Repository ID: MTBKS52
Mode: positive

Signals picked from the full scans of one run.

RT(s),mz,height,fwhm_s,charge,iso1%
707,597.318,1.2e1,4,-,-
708,496.343,3.2e1,8,-,-
708,241.894,1.9e1,8,-,-
708,101.075,1.6e1,9,-,-
708,154.996,1.4e1,8,-,-
709,130.972,2.1e1,18,-,-
709,579.309,1.5e1,3,-,-
710,158.012,1.5e1,6,-,-
710,138.979,9.8e0,12,-,-
710,472.261,8.1e0,3,-,-
711,471.257,1.5e1,6,-,-
711,523.288,1.6e1,7,1,38
711,144.984,1.0e1,4,-,-
712,184.992,3.4e1,9,-,-
712,182.965,2.0e1,6,-,-
712,100.010,1.1e1,5,-,-
713,489.260,2.9e1,9,-,-
713,158.007,2.0e1,8,-,-
713,113.018,1.9e1,15,-,-
713,145.964,1.3e1,5,-,-
713,157.000,9.7e0,5,-,-
714,471.253,1.8e1,3,-,-
714,140.995,1.9e1,9,-,-
714,153.985,9.1e0,5,-,-
715,128.954,2.5e1,5,-,-
716,528.411,2.3e1,8,-,-
716,110.021,3.5e1,72,-,-
716,184.990,3.5e1,14,-,-
717,489.277,4.2e1,3,-,-
718,141.000,2.3e1,7,-,-
718,441.369,1.1e1,8,-,-
718,425.374,8.1e0,4,-,-
719,484.390,3.2e1,10,-,-
719,379.316,2.5e1,6,-,-
719,139.993,4.4e1,27,-,-
719,507.277,3.0e1,14,-,-
719,291.253,1.4e1,4,-,-
719,144.988,1.1e1,4,-,-
719,704.528,1.0e1,4,-,-
719,313.921,9.1e0,3,-,-
720,154.994,1.8e1,5,-,-
720,529.411,1.1e1,3,-,-
720,490.275,1.1e1,4,-,-
720,440.365,3.5e1,16,-,-
720,489.263,3.3e1,6,-,-
720,433.242,1.3e1,6,-,-
720,100.014,1.0e1,7,-,-
720,660.497,9.9e0,3,-,-
720,258.903,8.1e0,4,-,-
721,137.968,1.0e1,7,-,-
721,411.357,8.6e0,8,-,-
721,512.419,8.7e0,3,-,-
722,445.314,2.2e1,9,-,-
722,112.520,1.9e1,11,-,-
722,337.287,1.1e1,7,-,-
722,243.888,1.1e1,4,-,-
722,616.480,9.1e0,6,-,-
722,424.370,2.3e1,8,-,-
722,223.998,1.3e1,6,-,-
723,144.984,8.1e0,3,-,-
724,245.887,1.0e1,3,-,-
725,182.971,2.3e1,6,-,-
725,410.360,2.1e1,4,-,-
725,241.889,1.8e1,6,-,-
725,145.958,1.5e1,6,-,-
725,112.962,1.2e1,7,-,-
725,137.967,1.0e1,5,-,-
726,572.460,1.7e1,6,-,-
726,117.965,1.2e1,6,-,-
726,115.970,2.8e1,11,-,-
726,101.071,1.1e1,5,-,-
727,579.305,3.1e1,5,-,-
728,445.325,2.4e1,6,-,-
729,113.966,3.0e1,6,-,-
729,401.293,3.9e1,4,-,-
729,396.334,2.4e1,6,-,-
729,223.994,1.2e1,2,-,-
729,291.256,1.1e1,3,-,-
730,380.339,3.3e1,12,-,-
730,130.011,9.1e0,7,-,-
730,154.968,8.8e0,7,-,-
730,371.293,1.4e1,6,-,-
731,243.890,1.4e1,3,-,-
731,128.956,2.3e1,13,-,-
731,366.392,2.0e1,4,-,-
731,165.992,1.5e1,6,-,-
731,523.365,1.2e1,6,-,-
732,142.997,1.0e1,5,-,-
733,130.972,1.6e1,11,-,-
733,597.299,1.3e1,5,-,-
733,156.999,1.1e1,6,-,-
733,579.299,4.1e1,17,-,-
733,182.973,2.4e1,4,-,-
733,100.016,1.6e1,9,-,-
733,256.926,8.1e0,3,-,-
734,415.315,1.3e1,5,-,-
734,117.962,1.0e1,6,-,-
734,142.992,1.7e1,3,-,-
734,433.246,1.4e1,8,-,-
735,366.366,2.4e1,3,-,-
